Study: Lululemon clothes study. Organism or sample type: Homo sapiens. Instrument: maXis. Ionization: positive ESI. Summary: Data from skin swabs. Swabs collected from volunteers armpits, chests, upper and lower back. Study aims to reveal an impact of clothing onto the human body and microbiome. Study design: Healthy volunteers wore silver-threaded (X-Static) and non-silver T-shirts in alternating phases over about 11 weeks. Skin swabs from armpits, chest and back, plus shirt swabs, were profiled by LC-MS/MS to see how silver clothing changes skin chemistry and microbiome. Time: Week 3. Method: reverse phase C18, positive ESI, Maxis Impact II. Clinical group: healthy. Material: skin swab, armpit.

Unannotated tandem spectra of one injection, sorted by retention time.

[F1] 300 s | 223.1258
productMz <- c(202.104, 223.127, 174.090, 191.057, 145.071, 182.029, 160.116, 164.076, 205.049, 169.039, 203.111, 173.084, 202.148, 202.069, 153.071, 172.210, 137.034, 152.058)
abundance <- c(100.0, 76.6, 22.3, 17.9, 10.8, 9.8, 9.6, 9.6, 9.3, 8.9, 8.6, 8.4, 8.1, 7.9, 7.7, 7.7, 7.2, 7.2)

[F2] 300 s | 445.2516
productMz <- c(445.257, 340.326, 209.159, 235.115, 202.094, 307.270, 189.133, 149.056, 217.157, 138.019, 191.009, 319.193, 342.300, 95.085, 341.331, 420.131, 427.272, 175.054)
abundance <- c(100.0, 10.7, 10.2, 9.7, 9.5, 9.0, 8.5, 8.0, 8.0, 7.7, 7.7, 7.7, 7.5, 7.2, 7.2, 7.2, 7.2, 7.0)

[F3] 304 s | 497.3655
productMz <- c(131.107, 189.148, 247.189, 233.176, 175.136, 190.149, 117.092, 497.370, 367.271, 132.109, 133.114, 251.187, 115.079, 127.076)
abundance <- c(100.0, 32.9, 11.0, 7.6, 7.0, 6.7, 6.6, 5.1, 4.8, 4.6, 3.5, 3.3, 3.2, 3.1)

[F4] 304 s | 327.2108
productMz <- c(327.215, 294.278, 264.264, 274.250, 163.108, 248.110, 293.205, 312.292, 260.054, 212.075, 183.121, 206.976, 81.071, 225.051, 262.249, 104.044, 124.117, 254.248)
abundance <- c(100.0, 16.7, 12.2, 9.8, 9.6, 8.5, 8.0, 7.6, 7.4, 7.2, 7.0, 7.0, 6.5, 6.5, 6.5, 6.1, 6.1, 6.1)

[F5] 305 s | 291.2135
productMz <- c(157.125, 99.067, 99.081, 81.069, 100.079, 157.058, 236.207, 107.095, 205.189, 247.098, 247.239, 209.153, 101.093, 221.113, 259.098, 274.212, 190.098, 243.070)
abundance <- c(100.0, 74.6, 74.6, 64.2, 61.2, 55.2, 50.7, 47.8, 47.8, 47.8, 44.8, 43.3, 41.8, 41.8, 41.8, 41.8, 38.8, 38.8)

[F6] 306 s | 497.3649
productMz <- c(131.107, 189.147, 117.091, 190.151, 132.110, 175.130, 497.370, 233.082, 207.159, 247.191, 305.229, 118.091, 233.173, 251.183, 177.155, 217.119, 247.232, 286.277)
abundance <- c(100.0, 51.2, 18.4, 17.4, 10.8, 9.9, 9.5, 7.8, 6.3, 6.3, 5.7, 5.6, 5.2, 4.9, 4.6, 4.6, 4.6, 4.6)

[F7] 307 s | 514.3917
productMz <- c(131.107, 514.396, 497.365, 268.263, 247.190, 291.213, 175.133, 498.376, 286.277, 265.146, 155.110, 153.095, 277.184, 85.086, 149.118, 263.152, 341.253, 107.084)
abundance <- c(100.0, 95.3, 71.8, 59.4, 48.2, 38.8, 32.9, 32.9, 31.8, 24.7, 22.9, 22.4, 22.4, 21.8, 21.8, 21.8, 21.8, 21.2)

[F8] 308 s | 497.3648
productMz <- c(131.106, 132.108, 189.145, 305.234, 331.675, 141.091, 108.045, 129.050, 189.104, 481.236, 428.250, 367.269, 311.201, 321.255, 109.097, 147.125, 196.128, 279.177)
abundance <- c(100.0, 37.1, 36.5, 34.7, 30.0, 24.7, 24.1, 22.4, 22.4, 21.2, 20.6, 20.0, 19.4, 19.4, 18.8, 18.8, 18.8, 18.8)

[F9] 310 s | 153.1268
productMz <- c(153.125, 97.066, 111.065, 91.055, 110.101, 135.944)
abundance <- c(100.0, 30.3, 15.9, 13.4, 11.9, 9.5)

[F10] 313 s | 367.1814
productMz <- c(268.263, 367.184, 165.048, 166.049, 157.123)
abundance <- c(100.0, 42.6, 30.8, 4.1, 3.5)

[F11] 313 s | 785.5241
productMz <- c(268.263, 371.327, 269.266, 393.307, 776.059, 213.152, 372.329, 268.174, 155.125, 368.194, 211.203, 371.418, 253.037, 318.269, 285.128, 375.123, 167.105, 270.304)
abundance <- c(100.0, 50.8, 24.5, 14.1, 9.5, 9.1, 8.6, 8.4, 8.2, 7.7, 7.3, 6.6, 6.3, 6.3, 6.1, 6.1, 5.9, 5.9)

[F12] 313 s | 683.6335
productMz <- c(268.263, 371.326, 393.306, 269.269, 372.331, 680.465, 290.250, 395.320, 681.461, 409.269, 394.311, 173.157, 319.291, 318.306, 335.307, 610.064, 161.097, 211.203)
abundance <- c(100.0, 60.5, 52.8, 35.3, 34.6, 26.2, 21.0, 19.6, 19.2, 18.9, 17.5, 17.1, 15.4, 15.0, 14.0, 13.6, 12.9, 12.6)

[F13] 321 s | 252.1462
productMz <- c(252.148, 203.112, 231.124, 174.090, 191.059, 249.101, 202.102, 154.076, 151.025, 233.118, 179.108, 157.120, 204.114, 247.090, 174.038, 231.087, 125.101, 232.080)
abundance <- c(100.0, 22.6, 22.6, 12.8, 10.6, 10.6, 10.4, 6.8, 6.5, 5.5, 5.1, 5.0, 5.0, 5.0, 4.5, 4.5, 4.4, 4.3)

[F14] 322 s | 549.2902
productMz <- c(503.289, 504.294, 289.136, 347.176, 510.309, 249.101, 509.308, 445.248, 547.354, 271.120, 307.147, 337.101, 351.168, 499.323, 243.050, 307.111, 195.142, 387.207)
abundance <- c(100.0, 19.8, 19.4, 13.3, 11.2, 10.5, 10.3, 10.1, 10.1, 9.5, 9.5, 9.1, 8.9, 8.6, 8.2, 8.0, 7.8, 7.8)

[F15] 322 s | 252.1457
productMz <- c(252.147, 231.128, 203.114, 174.091, 249.101, 173.073, 193.119, 202.099, 235.201, 165.069, 175.072, 151.025, 125.057, 174.051, 183.093, 197.108, 249.035, 117.092)
abundance <- c(100.0, 55.5, 41.1, 22.3, 13.0, 12.3, 12.0, 12.0, 11.3, 11.0, 11.0, 10.6, 9.9, 9.9, 9.9, 9.6, 9.6, 9.2)

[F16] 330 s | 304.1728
productMz <- c(113.060, 114.063, 284.295, 302.303, 95.085, 165.171, 115.065, 168.174, 256.285, 183.098, 272.134, 285.245, 235.231, 210.141, 254.288, 285.204, 288.118, 165.069)
abundance <- c(100.0, 25.1, 23.4, 10.6, 10.0, 7.0, 6.8, 6.8, 6.4, 6.2, 6.0, 6.0, 5.6, 5.4, 5.4, 5.4, 5.4, 5.2)

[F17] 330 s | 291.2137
productMz <- c(117.088, 101.067, 273.114, 99.084, 144.940, 249.142, 275.199, 140.113, 174.096, 258.127, 154.122, 153.094, 197.049, 237.178, 173.130, 223.095, 229.050, 157.122)
abundance <- c(100.0, 94.7, 94.7, 92.1, 84.2, 81.6, 81.6, 79.0, 76.3, 71.1, 68.4, 65.8, 65.8, 65.8, 60.5, 57.9, 57.9, 52.6)

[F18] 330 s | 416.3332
productMz <- c(416.334, 229.146, 227.121, 133.063, 287.108, 111.082, 110.106, 380.316, 121.027, 283.163, 151.069, 149.098, 263.126, 352.221, 175.098, 114.018, 383.258, 145.049)
abundance <- c(100.0, 24.9, 18.1, 17.7, 14.0, 13.6, 13.2, 13.2, 12.8, 12.8, 12.5, 12.1, 12.1, 12.1, 11.7, 11.3, 11.3, 10.9)

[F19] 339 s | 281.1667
productMz <- c(203.144, 174.120, 263.244, 232.173, 249.143, 260.190, 209.105, 191.092, 205.109, 165.125, 235.150, 227.113, 125.115, 121.124, 192.090, 271.178, 137.152, 169.077)
abundance <- c(100.0, 82.0, 55.2, 26.4, 26.4, 19.5, 17.6, 16.5, 14.9, 14.6, 14.2, 13.8, 13.4, 12.6, 12.6, 12.3, 11.9, 11.9)

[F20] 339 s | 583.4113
productMz <- c(157.148, 523.470, 215.199, 524.470, 233.214, 99.096, 175.160, 273.249, 237.147, 158.149, 567.450, 309.270, 274.258, 115.096, 101.113, 235.144, 367.332, 519.753)
abundance <- c(100.0, 68.8, 57.4, 44.4, 25.6, 22.6, 21.4, 18.1, 17.7, 16.7, 14.4, 13.5, 13.3, 13.0, 12.6, 12.6, 12.3, 11.6)

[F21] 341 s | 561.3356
productMz <- c(290.714, 290.203, 291.210, 281.221, 125.115, 296.200, 520.339, 115.097, 149.120, 349.247, 360.336, 389.304, 314.350, 542.412, 101.036, 274.174, 175.159, 445.371)
abundance <- c(100.0, 94.4, 79.6, 75.9, 61.1, 61.1, 61.1, 59.2, 57.4, 57.4, 57.4, 53.7, 51.8, 51.8, 50.0, 50.0, 48.1, 48.1)

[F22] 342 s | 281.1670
productMz <- c(281.168, 174.089, 203.111, 191.056, 211.077, 154.075, 231.092, 157.123, 262.930, 232.148, 249.103, 222.089, 133.066, 205.075, 213.088, 107.043, 271.110, 183.091)
abundance <- c(100.0, 57.0, 49.3, 21.4, 20.6, 15.5, 15.1, 9.2, 9.2, 9.0, 9.0, 8.5, 8.3, 8.3, 8.3, 8.0, 7.8, 7.5)

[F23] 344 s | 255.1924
productMz <- c(255.194, 97.068, 237.208, 107.091, 167.145, 125.099, 149.135, 155.133, 117.091, 227.127, 237.180, 109.068, 126.099, 135.113, 153.056, 165.093, 167.102, 203.183)
abundance <- c(100.0, 32.5, 28.7, 23.6, 21.7, 21.0, 21.0, 20.4, 19.8, 19.1, 19.1, 18.5, 17.8, 17.8, 17.2, 17.2, 17.2, 17.2)

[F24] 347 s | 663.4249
productMz <- c(663.426, 661.447, 337.100, 278.086, 223.045, 217.195, 545.801, 247.172, 249.120, 349.186, 95.086, 624.399, 261.172, 266.081, 273.163, 425.319, 486.229, 213.111)
abundance <- c(100.0, 32.2, 24.5, 21.0, 16.3, 15.9, 15.9, 15.0, 15.0, 15.0, 14.6, 14.6, 14.2, 14.2, 14.2, 14.2, 13.3, 12.9)

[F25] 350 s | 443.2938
productMz <- c(443.296, 153.097, 437.292, 245.078, 225.119, 95.085, 145.100, 199.218, 405.754, 440.158, 330.177, 233.079, 434.287, 284.159, 399.265, 183.106, 242.187, 400.356)
abundance <- c(100.0, 3.2, 3.1, 3.1, 3.0, 2.9, 2.7, 2.7, 2.7, 2.7, 2.6, 2.5, 2.4, 2.3, 2.3, 2.2, 2.2, 2.2)

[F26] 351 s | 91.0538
productMz <- c(91.054, 91.076, 91.095, 91.518)
abundance <- c(100.0, 23.4, 9.8, 4.9)

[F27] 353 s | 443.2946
productMz <- c(443.300, 417.736, 437.240, 109.105, 261.159, 359.717, 262.055, 376.165, 441.217, 251.171, 301.220, 189.089, 201.008, 237.080, 355.251, 409.265, 155.140, 427.200)
abundance <- c(100.0, 19.8, 19.4, 18.1, 15.4, 15.4, 14.5, 14.5, 14.5, 14.1, 14.1, 13.7, 13.7, 13.7, 13.7, 13.7, 13.2, 13.2)

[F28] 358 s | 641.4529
productMz <- c(581.427, 157.123, 215.163, 582.426, 273.208, 99.081, 175.133, 233.175, 115.077, 237.107, 291.215, 625.394, 176.141, 117.092, 331.253, 639.503, 367.272, 291.165)
abundance <- c(100.0, 95.6, 53.8, 38.7, 33.5, 31.3, 26.9, 26.7, 22.0, 17.2, 17.2, 13.8, 12.3, 10.5, 9.7, 9.2, 8.8, 8.1)

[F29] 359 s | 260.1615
productMz <- c(260.161, 174.092, 203.110, 231.089, 191.067, 249.100, 258.258, 115.007, 209.061, 151.028, 177.184, 134.054, 243.196, 183.115, 231.154, 175.091, 245.101, 177.068)
abundance <- c(100.0, 60.7, 40.5, 34.5, 31.5, 29.2, 20.8, 19.6, 19.6, 17.9, 17.3, 16.1, 16.1, 15.5, 15.5, 14.9, 14.9, 14.3)

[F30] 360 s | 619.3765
productMz <- c(619.380, 319.176, 319.677, 540.306, 581.421, 99.083, 543.292, 531.294, 138.131, 355.147, 194.931, 435.323, 307.139, 123.122, 223.131, 423.187, 185.022, 310.317)
abundance <- c(100.0, 11.5, 9.9, 7.3, 6.8, 6.1, 6.1, 5.9, 5.8, 5.8, 5.6, 5.1, 4.9, 4.8, 4.8, 4.8, 4.6, 4.6)

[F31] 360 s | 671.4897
productMz <- c(131.106, 189.148, 247.189, 132.109, 603.409, 671.491, 233.172, 117.091, 207.158, 309.227, 175.134, 305.230, 483.355, 190.152, 635.346, 310.311, 265.202, 101.096)
abundance <- c(100.0, 54.9, 15.0, 13.6, 10.8, 9.4, 7.9, 7.3, 7.2, 6.7, 6.2, 6.0, 4.8, 4.5, 4.3, 3.8, 3.6, 3.2)

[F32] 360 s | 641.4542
productMz <- c(581.428, 157.121, 215.163, 582.429, 331.248, 99.080, 175.130, 117.091, 233.172, 291.213, 227.127, 309.227, 101.097, 310.311, 583.423, 229.165, 217.170, 143.105)
abundance <- c(100.0, 88.6, 44.0, 30.0, 29.6, 27.7, 27.7, 26.4, 26.0, 22.2, 19.5, 16.9, 16.6, 16.6, 16.0, 15.3, 13.7, 12.4)

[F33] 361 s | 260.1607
productMz <- c(260.163, 203.111, 174.091, 249.100, 95.090, 250.096, 210.066, 173.054, 177.068, 148.027, 183.099, 250.074, 135.114, 180.037, 231.102, 191.063, 231.135, 145.067)
abundance <- c(100.0, 37.6, 30.3, 25.2, 17.0, 15.6, 14.2, 13.3, 12.8, 12.4, 12.4, 12.4, 11.9, 11.9, 11.9, 11.5, 11.0, 10.6)

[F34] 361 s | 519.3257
productMz <- c(519.325, 217.195, 165.161, 310.692, 330.251, 357.224, 175.130, 310.189, 219.148, 263.225, 373.078, 466.824, 115.078, 184.073, 305.177, 479.272, 184.102, 189.108)
abundance <- c(100.0, 10.5, 9.7, 9.7, 9.4, 9.4, 8.8, 8.8, 8.3, 8.3, 8.0, 8.0, 7.7, 7.7, 7.7, 7.7, 7.5, 7.5)

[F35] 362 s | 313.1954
productMz <- c(313.199, 311.347, 149.062, 311.222, 268.260, 294.206, 311.316, 86.108, 237.112, 177.073, 271.152, 125.090, 171.116, 311.156, 161.100, 272.220, 269.262, 270.223)
abundance <- c(100.0, 12.5, 8.4, 6.1, 6.0, 5.5, 5.1, 4.9, 4.9, 4.5, 4.5, 4.2, 4.0, 4.0, 3.9, 3.9, 3.7, 3.7)

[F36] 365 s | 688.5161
productMz <- c(688.518, 163.074, 131.107, 270.310, 393.156, 671.485, 362.127, 435.779, 225.054, 333.221, 117.091, 672.491, 390.190, 686.744, 97.101, 109.101, 111.117, 115.079)
abundance <- c(100.0, 65.4, 56.6, 39.7, 34.6, 33.1, 31.6, 28.7, 27.9, 27.9, 27.2, 27.2, 26.5, 26.5, 25.7, 25.0, 25.0, 25.0)

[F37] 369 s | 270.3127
productMz <- c(270.315, 137.131, 97.064, 121.102, 236.207, 192.003, 95.086, 99.079, 237.015, 125.097, 162.973, 98.098, 93.075, 253.214, 219.216, 251.199, 163.151, 135.114)
abundance <- c(100.0, 13.9, 13.1, 13.1, 13.1, 11.2, 10.9, 10.9, 10.9, 10.5, 10.5, 10.1, 9.7, 9.7, 8.6, 8.6, 8.2, 7.5)

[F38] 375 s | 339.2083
productMz <- c(339.209, 203.111, 232.134, 191.062, 307.145, 324.324, 173.049, 174.092, 209.070, 249.100, 176.091, 197.083, 231.105, 154.077, 189.045, 263.116, 209.043, 263.071)
abundance <- c(100.0, 30.1, 10.1, 9.3, 9.1, 9.0, 8.2, 6.9, 6.7, 6.1, 5.6, 5.6, 5.6, 5.4, 5.4, 5.4, 4.8, 4.8)

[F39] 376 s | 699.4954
productMz <- c(157.122, 639.467, 215.163, 233.172, 640.470, 117.089, 273.206, 216.163, 407.302, 99.083, 115.076, 331.243, 237.107, 158.129, 683.433, 641.483, 349.254, 640.530)
abundance <- c(100.0, 62.5, 56.5, 41.7, 40.3, 29.6, 26.9, 23.4, 21.8, 20.8, 19.2, 16.4, 16.0, 15.7, 15.5, 13.9, 13.2, 13.2)

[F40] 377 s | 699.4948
productMz <- c(157.121, 639.464, 215.163, 99.079, 640.466, 233.174, 291.212, 273.204, 101.095, 331.245, 216.165, 641.474, 349.259, 237.110, 407.299, 274.183, 81.067, 227.125)
abundance <- c(100.0, 90.1, 69.1, 66.3, 58.8, 35.0, 30.4, 25.5, 24.3, 23.9, 23.0, 18.9, 18.1, 17.3, 17.3, 14.8, 13.6, 13.2)

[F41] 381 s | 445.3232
productMz <- c(117.091, 175.132, 233.174, 363.308, 118.094, 115.076, 176.137, 291.215, 349.258, 367.272, 146.112, 251.186, 99.080, 159.138, 234.177, 443.209, 108.087, 204.150)
abundance <- c(100.0, 76.4, 49.1, 23.9, 17.2, 15.4, 11.4, 11.0, 7.8, 7.0, 6.0, 5.9, 5.8, 5.7, 5.4, 5.4, 5.1, 5.0)

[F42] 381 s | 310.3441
productMz <- c(310.346, 125.092, 180.071, 109.103, 293.061, 203.179, 85.104, 235.075, 173.156, 266.207, 113.095, 99.077, 125.130, 241.111, 305.334, 84.045, 278.877, 135.119)
abundance <- c(100.0, 1.2, 1.2, 1.1, 1.1, 1.1, 1.1, 1.1, 1.0, 1.0, 1.0, 0.9, 0.9, 0.9, 0.9, 0.9, 0.8, 0.8)

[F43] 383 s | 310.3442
productMz <- c(310.346, 135.119, 219.215, 291.217, 258.268, 209.008, 163.079, 293.211, 117.089, 128.117)
abundance <- c(100.0, 0.9, 0.8, 0.7, 0.7, 0.6, 0.6, 0.6, 0.5, 0.5)

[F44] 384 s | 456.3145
productMz <- c(117.090, 233.173, 291.214, 175.134, 447.289, 389.255, 186.125, 445.268, 81.034, 99.080, 219.118, 313.200, 315.176, 89.062, 225.152, 331.208, 429.289, 197.109)
abundance <- c(100.0, 38.4, 27.4, 26.8, 22.6, 21.7, 17.6, 16.7, 15.5, 14.9, 14.9, 14.3, 13.1, 12.8, 12.8, 12.5, 12.5, 12.2)

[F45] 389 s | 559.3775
productMz <- c(559.379, 115.111, 556.435, 557.347, 512.336, 555.018, 493.298, 307.086, 255.249, 320.220, 232.194, 555.702, 133.086, 177.111, 200.105, 235.106, 351.168, 107.086)
abundance <- c(100.0, 12.6, 10.5, 7.8, 7.1, 5.5, 5.3, 5.1, 4.7, 4.7, 4.6, 4.6, 4.4, 4.3, 4.3, 4.3, 4.3, 4.0)

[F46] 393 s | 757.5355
productMz <- c(157.122, 215.163, 697.504, 698.514, 233.173, 273.203, 115.075, 175.136, 291.211, 741.475, 331.250, 407.310, 158.128, 117.091, 619.435, 131.070, 274.209, 99.082)
abundance <- c(100.0, 62.5, 60.0, 58.6, 49.5, 37.2, 30.9, 29.5, 28.4, 26.7, 24.2, 23.5, 22.8, 22.1, 21.8, 20.3, 18.9, 18.6)

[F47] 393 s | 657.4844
productMz <- c(173.153, 597.459, 231.195, 598.452, 115.112, 289.235, 249.206, 175.128, 307.248, 233.174, 237.103, 174.157, 347.287, 407.301, 641.420, 361.242, 173.130, 117.073)
abundance <- c(100.0, 69.2, 53.2, 39.8, 39.1, 19.5, 18.4, 17.2, 16.4, 16.1, 15.5, 15.1, 12.2, 12.0, 11.8, 11.0, 10.6, 10.4)

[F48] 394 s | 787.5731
productMz <- c(131.106, 189.148, 247.189, 117.091, 175.131, 190.152, 132.109, 305.232, 101.097, 207.157, 787.574, 233.174, 291.220, 248.194, 367.264, 265.200, 349.264, 323.244)
abundance <- c(100.0, 57.3, 13.9, 13.4, 12.2, 11.5, 9.9, 9.7, 9.1, 9.1, 8.8, 6.4, 5.6, 5.0, 4.1, 4.0, 3.8, 3.7)

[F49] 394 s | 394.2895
productMz <- c(117.090, 175.136, 131.108, 135.112, 317.173, 233.177, 233.140, 309.240, 100.084, 392.171, 217.062, 347.193, 373.231, 95.047, 358.128, 226.055, 132.110, 231.044)
abundance <- c(100.0, 32.3, 30.2, 26.5, 26.5, 25.0, 24.3, 20.6, 17.7, 17.7, 16.9, 14.7, 14.0, 13.2, 13.2, 12.5, 10.3, 8.8)

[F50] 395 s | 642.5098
productMz <- c(642.514, 237.106, 179.065, 231.195, 238.110, 597.454, 173.155, 327.197, 235.111, 563.414, 139.035, 318.711, 117.091, 639.422, 562.394, 177.112, 436.332, 115.110)
abundance <- c(100.0, 44.8, 17.8, 12.5, 11.2, 10.9, 10.1, 10.1, 10.0, 9.4, 8.7, 8.5, 8.4, 8.4, 7.1, 6.6, 6.6, 6.4)

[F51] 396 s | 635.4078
productMz <- c(635.412, 327.191, 328.194, 539.407, 328.695, 327.690, 423.185, 318.201, 249.066, 539.270, 541.263, 175.064, 339.193, 481.228, 540.264, 405.179, 204.046, 330.178)
abundance <- c(100.0, 14.6, 5.8, 4.9, 4.5, 4.5, 3.9, 3.4, 3.1, 3.1, 2.7, 2.4, 2.4, 2.2, 2.2, 2.2, 2.1, 2.1)

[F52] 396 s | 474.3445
productMz <- c(117.091, 175.131, 233.175, 291.219, 115.076, 251.184, 234.177, 118.095, 99.081, 309.226, 176.134, 367.267, 173.116, 135.106, 101.097, 116.082, 405.289, 237.132)
abundance <- c(100.0, 67.8, 26.4, 14.9, 11.0, 10.0, 9.8, 9.2, 7.0, 6.6, 6.5, 6.2, 6.1, 5.8, 5.6, 4.6, 4.6, 4.3)

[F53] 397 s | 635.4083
productMz <- c(635.413, 556.436, 177.116, 534.000, 253.052, 554.310, 367.150, 209.031, 233.061, 328.189, 539.261, 539.405, 181.126, 318.707, 327.693, 394.379, 597.316, 250.045)
abundance <- c(100.0, 7.4, 4.7, 4.6, 4.5, 4.2, 4.1, 4.0, 3.9, 3.9, 3.9, 3.9, 3.6, 3.6, 3.6, 3.6, 3.6, 3.5)

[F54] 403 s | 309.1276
productMz <- c(309.129, 157.119, 111.113, 291.311, 291.274, 175.122, 218.871, 223.098, 225.108, 99.079, 307.254, 258.879, 117.090, 141.184, 175.088, 189.171, 197.156, 155.992)
abundance <- c(100.0, 8.4, 7.0, 6.6, 6.4, 5.7, 5.7, 5.7, 5.5, 4.9, 4.9, 4.8, 4.6, 4.6, 4.4, 4.4, 4.4, 4.2)

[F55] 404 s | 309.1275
productMz <- c(309.129, 109.104, 211.032, 222.159, 97.103, 106.038, 293.242, 155.115, 165.164, 157.126, 293.208, 117.090, 153.169, 171.134, 307.178, 251.013, 291.213, 305.832)
abundance <- c(100.0, 12.5, 12.2, 11.5, 10.8, 10.5, 9.8, 9.5, 9.2, 8.8, 8.8, 8.1, 8.1, 8.1, 8.1, 7.5, 6.8, 6.8)

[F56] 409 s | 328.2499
productMz <- c(117.091, 175.130, 115.110, 233.169, 176.135, 115.075, 135.102, 234.178, 164.159, 251.181, 118.095, 101.092, 173.114, 175.095, 252.196, 291.211, 311.245, 163.163)
abundance <- c(100.0, 61.0, 38.1, 37.7, 25.5, 21.6, 21.2, 20.8, 16.0, 14.7, 14.3, 13.4, 13.4, 13.0, 13.0, 12.1, 11.7, 10.8)

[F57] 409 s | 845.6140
productMz <- c(131.106, 189.148, 305.230, 175.133, 247.190, 207.160, 132.112, 149.116, 101.095, 190.151, 248.191, 845.614, 117.091, 323.243, 233.172, 407.298, 363.269, 291.217)
abundance <- c(100.0, 62.2, 22.2, 18.4, 18.4, 16.1, 14.0, 13.4, 11.0, 11.0, 9.8, 9.6, 9.4, 8.9, 7.1, 6.2, 5.4, 5.3)

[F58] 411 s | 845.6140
productMz <- c(131.106, 189.147, 247.188, 207.156, 117.093, 175.132, 189.115, 522.339, 305.228, 190.147, 323.234, 132.108, 248.187, 363.268, 231.162, 188.883, 234.176, 715.494)
abundance <- c(100.0, 66.1, 29.5, 22.6, 21.7, 20.2, 19.0, 12.5, 12.2, 11.6, 11.3, 10.1, 10.1, 10.1, 9.8, 9.5, 9.5, 9.5)

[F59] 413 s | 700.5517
productMz <- c(700.555, 237.107, 173.151, 235.106, 179.068, 231.193, 698.477, 697.464, 117.090, 139.038, 655.503, 289.159, 357.224, 233.174, 271.116, 357.194, 238.103, 356.718)
abundance <- c(100.0, 43.0, 26.4, 13.5, 13.1, 12.9, 11.5, 11.4, 11.2, 10.8, 9.8, 9.4, 9.2, 8.8, 7.6, 7.4, 7.2, 7.2)

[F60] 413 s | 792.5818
productMz <- c(173.153, 117.091, 115.112, 175.132, 233.175, 231.193, 291.214, 101.097, 115.074, 407.295, 174.154, 349.255, 118.093, 234.175, 159.139, 77.058, 309.236, 176.133)
abundance <- c(100.0, 80.0, 68.2, 54.0, 32.3, 27.6, 20.5, 13.8, 10.2, 8.8, 8.5, 7.9, 7.8, 7.4, 7.4, 5.8, 5.6, 5.5)
